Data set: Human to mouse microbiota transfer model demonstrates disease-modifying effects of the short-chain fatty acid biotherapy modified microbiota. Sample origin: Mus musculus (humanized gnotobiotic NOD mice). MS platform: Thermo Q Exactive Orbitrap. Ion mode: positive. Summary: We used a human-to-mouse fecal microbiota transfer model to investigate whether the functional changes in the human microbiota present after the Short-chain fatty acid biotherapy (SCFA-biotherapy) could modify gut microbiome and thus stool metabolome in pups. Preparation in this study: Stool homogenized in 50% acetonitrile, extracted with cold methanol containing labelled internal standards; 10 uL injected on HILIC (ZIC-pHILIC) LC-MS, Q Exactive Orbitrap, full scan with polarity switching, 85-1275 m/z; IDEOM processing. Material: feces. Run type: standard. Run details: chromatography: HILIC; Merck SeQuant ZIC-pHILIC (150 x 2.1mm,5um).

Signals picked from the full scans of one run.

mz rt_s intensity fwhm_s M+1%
289.274 213 3.1e6 30 -
280.264 213 1.8e6 36 -
279.159 214 4.7e6 30 15
292.285 214 2.1e6 26 21
354.265 214 6.3e5 21 -
297.243 215 8.2e5 27 -
278.269 215 7.2e5 23 -
277.180 215 7.0e5 23 -
308.280 216 5.5e6 26 -
416.215 216 1.3e6 33 -
303.174 216 9.3e5 15 -
337.238 216 6.8e5 20 -
432.239 217 9.4e6 30 27
291.253 217 2.6e6 24 17
363.239 217 8.2e5 37 -
290.278 217 6.1e5 25 -
223.064 218 1.1e7 27 -
298.106 218 2.0e6 19 17
225.060 218 1.1e6 26 -
191.092 218 7.1e5 21 -
415.212 219 5.1e6 30 -
173.081 219 2.2e6 18 10
288.254 219 1.8e6 26 -
308.134 219 1.6e6 17 12
368.227 219 1.5e6 24 -
332.280 219 1.3e6 28 19
309.283 219 1.0e6 24 -
281.079 219 7.3e5 20 -
263.149 220 2.5e7 19 13
280.176 220 1.4e7 19 15
275.258 220 2.0e6 26 -
219.175 220 9.4e5 40 23
253.253 220 7.7e5 28 -
277.129 220 6.9e5 20 -
308.160 220 6.4e5 17 -
352.249 220 6.2e5 20 -
224.064 221 1.8e6 26 -
332.170 221 1.2e6 15 -
335.222 221 1.0e6 24 26
319.227 221 6.6e5 23 -
